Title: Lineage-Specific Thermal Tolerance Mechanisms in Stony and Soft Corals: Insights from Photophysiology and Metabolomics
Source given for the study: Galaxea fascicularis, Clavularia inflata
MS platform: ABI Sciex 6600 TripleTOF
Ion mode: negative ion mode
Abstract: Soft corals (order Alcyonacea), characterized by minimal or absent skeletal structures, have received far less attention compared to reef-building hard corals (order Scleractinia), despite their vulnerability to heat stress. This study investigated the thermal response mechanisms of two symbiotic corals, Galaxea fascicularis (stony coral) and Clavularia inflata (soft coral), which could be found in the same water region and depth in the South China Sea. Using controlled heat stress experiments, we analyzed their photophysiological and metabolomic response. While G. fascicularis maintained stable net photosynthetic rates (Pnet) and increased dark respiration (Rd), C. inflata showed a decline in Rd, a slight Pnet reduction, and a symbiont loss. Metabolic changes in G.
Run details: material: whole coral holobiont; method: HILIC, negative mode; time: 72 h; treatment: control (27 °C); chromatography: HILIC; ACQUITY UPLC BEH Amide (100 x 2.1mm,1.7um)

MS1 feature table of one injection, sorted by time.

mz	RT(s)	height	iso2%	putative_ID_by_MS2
116.9284	1	5.9e4	-
76.9700	2	4.3e4	-
248.9734	21	1.3e6	-
666.0570	23	4.6e5	16
283.0407	23	3.4e4	-
547.4022	23	3.9e6	10
519.3705	23	2.1e6	9
591.4251	23	1.9e6	-
563.3966	23	1.5e6	-	C33H55O7-
575.4317	23	9.3e5	-
545.3849	23	4.5e5	-
589.4114	23	3.4e5	-
573.4157	23	3.2e5	-
207.0687	23	8.1e4	-	C8H15O4S-
603.4600	23	7.2e4	-
533.3845	23	4.8e4	-
571.3999	23	4.4e4	-
601.4459	23	4.2e4	-
517.3524	23	3.6e4	-
692.1190	23	2.9e4	15
635.4528	24	5.6e5	-
663.4832	24	1.7e5	-
321.2088	24	8.0e4	-	C16H33O4S-
661.4685	24	6.1e4	-
707.5090	24	5.1e4	15
634.4420	24	4.5e4	-
649.4741	24	3.3e4	-
293.1784	24	7.6e5	6
679.4774	24	1.5e5	-
337.2039	24	7.4e4	-
298.0015	24	5.7e4	5
265.1475	25	1.0e6	6
309.1725	25	2.8e5	-
619.4403	25	2.3e5	-
677.4623	25	3.3e4	-
579.4069	26	1.9e6	12
593.4226	26	1.8e6	12
607.4332	26	9.1e5	-
621.4512	26	4.4e5	-
605.4213	26	2.9e5	-
651.4443	26	1.5e5	-
223.1001	26	6.3e4	5	C9H19O4S-
723.5038	26	5.5e4	15
695.4729	26	5.0e4	16
637.3941	26	4.8e4	-
381.2295	26	4.3e4	-
603.4060	26	3.9e4	-
665.4220	26	3.5e4	-
641.4202	26	3.3e4	26
627.4030	26	3.3e4	-
565.3914	26	1.6e6	12
551.3749	26	3.1e5	12
577.3907	26	1.7e5	-
353.1993	26	4.9e4	-
209.0843	27	3.2e4	-	C8H17O4S-
339.1991	28	6.2e5	-
397.2245	28	3.3e4	-
311.1687	28	2.7e6	6	C17H27O3S-
325.1829	28	1.7e6	6
637.4459	28	1.5e5	-
557.4213	28	1.5e5	13
275.0218	28	5.3e4	4	C10H11O7S-
441.2501	28	3.1e4	-
297.1532	29	1.1e6	6
281.1427	29	8.6e5	9
609.4186	29	4.3e5	15
623.4333	29	2.5e5	17
529.3908	29	1.5e5	11
126.9045	29	1.3e5	-
596.4059	29	1.2e5	-
323.1659	29	8.8e4	-
369.1942	29	7.0e4	6
555.4057	29	3.1e4	-
716.5105	29	2.4e5	-
582.3909	29	1.0e5	-
251.0952	29	8.4e4	-
413.2190	29	6.6e4	9
744.5400	29	5.4e4	-
688.5060	30	2.5e5	-
660.4852	30	2.5e5	-
714.4971	30	6.3e4	-
722.5288	30	4.1e4	26
813.5980	30	3.4e4	13
666.4750	31	1.5e6	24
355.1936	31	9.1e5	7
694.5048	31	5.5e5	18
632.4535	31	3.4e5	17
692.4895	31	2.9e5	-
206.0124	31	1.7e5	6
406.1597	31	1.4e5	-
303.1984	31	1.2e5	8
80.9654	31	9.4e4	-
279.1166	31	9.3e4	-
457.2444	31	4.0e4	-
159.9703	31	3.0e4	-
644.4920	31	8.0e6	-
341.1791	31	2.5e6	7
672.5212	31	2.1e6	-
670.5064	31	1.2e6	-
248.9734	31	9.6e5	-
275.1684	31	5.4e5	7
604.4224	31	3.8e5	-
647.4916	31	3.0e5	-
605.4266	31	2.5e5	-
664.4591	31	2.2e5	-
640.4585	31	1.9e5	-
690.4791	31	1.0e5	-
628.4572	31	1.0e5	-
600.4275	31	8.8e4	-
638.4456	31	8.3e4	-
303.0975	31	6.4e4	30
701.5482	31	5.3e4	-
301.2159	31	4.6e4	-
613.4298	31	3.5e4	-
626.4400	31	3.3e4	-
327.1636	32	3.6e6	7	C17H27O4S-
642.4744	32	1.0e6	-
617.4616	32	4.5e5	-
614.4431	32	3.3e5	-
676.4802	32	2.8e5	19
586.4120	32	1.8e5	-
461.3609	32	1.5e5	-
588.4247	32	1.2e5	-
462.2871	32	1.2e5	-
521.3812	32	8.7e4	-
429.3712	32	8.0e4	-
217.0170	32	4.9e4	-
225.0796	32	4.2e4	-
829.5939	32	3.2e4	-
313.1475	33	1.0e6	7	C16H25O4S-
648.4496	33	2.0e5	13
290.1133	33	3.6e4	-
1078.5673	33	3.4e4	-
376.1514	33	1.1e7	3
251.1042	33	4.7e6	2
951.5444	33	4.3e6	39
753.3087	33	1.9e6	-
954.5394	33	1.2e6	24
126.0561	33	8.2e5	-
950.5085	33	7.0e5	-
746.5205	33	2.4e5	19
461.1258	33	6.6e4	-
374.9580	33	6.1e4	-
332.1719	33	5.8e4	-
772.5365	33	4.6e4	-
362.1347	34	7.0e5	-
927.5027	34	4.1e5	72
938.5313	34	3.8e5	34
937.5299	34	3.6e5	-
909.5333	34	3.2e5	44
237.0872	34	1.9e5	-
718.5012	34	1.9e5	-
981.5200	34	1.4e5	60
690.4956	34	1.1e5	-
695.5889	34	8.2e4	-
720.5059	34	7.6e4	-
355.1570	34	7.6e4	-
681.5746	34	7.1e4	-
966.5280	34	6.3e4	-
889.5437	34	6.2e4	-
284.9912	34	6.1e4	-
654.4372	34	5.6e4	-
934.5315	34	5.3e4	-
575.4319	34	4.6e4	-
680.4510	34	4.4e4	-
965.5275	34	4.3e4	-
385.1881	34	4.3e4	-
924.5204	34	3.2e4	-
594.5085	35	2.6e6	-	C36H68NO5-
629.3462	35	1.5e6	-
570.4627	35	7.7e5	-
597.4825	35	7.0e5	-
280.2635	35	5.7e5	-
689.3670	35	4.4e5	-
572.4620	35	3.5e5	-
611.3352	35	2.9e5	-
644.4710	35	2.8e5	-
658.4683	35	2.7e5	-
297.1374	35	2.6e5	15	C12H25O6S-
228.0330	35	2.1e5	-	C9H10NO4S-
492.2968	35	2.1e5	-
551.3146	35	2.0e5	-
634.4393	35	1.7e5	-
137.0242	35	1.7e5	-
197.1173	35	1.7e5	-
678.5995	35	1.5e5	-
688.5118	35	1.4e5	-
616.4244	35	1.3e5	-
569.3234	35	1.1e5	-
618.5785	35	1.1e5	-
171.0115	35	1.1e5	-
661.3342	35	1.1e5	-
686.4973	35	9.7e4	-
967.5364	35	8.9e4	50
565.2408	35	8.2e4	-
674.4935	35	7.9e4	-
682.4671	35	6.1e4	-
611.4964	35	6.1e4	-
663.4700	35	5.5e4	-
168.0118	35	5.0e4	-
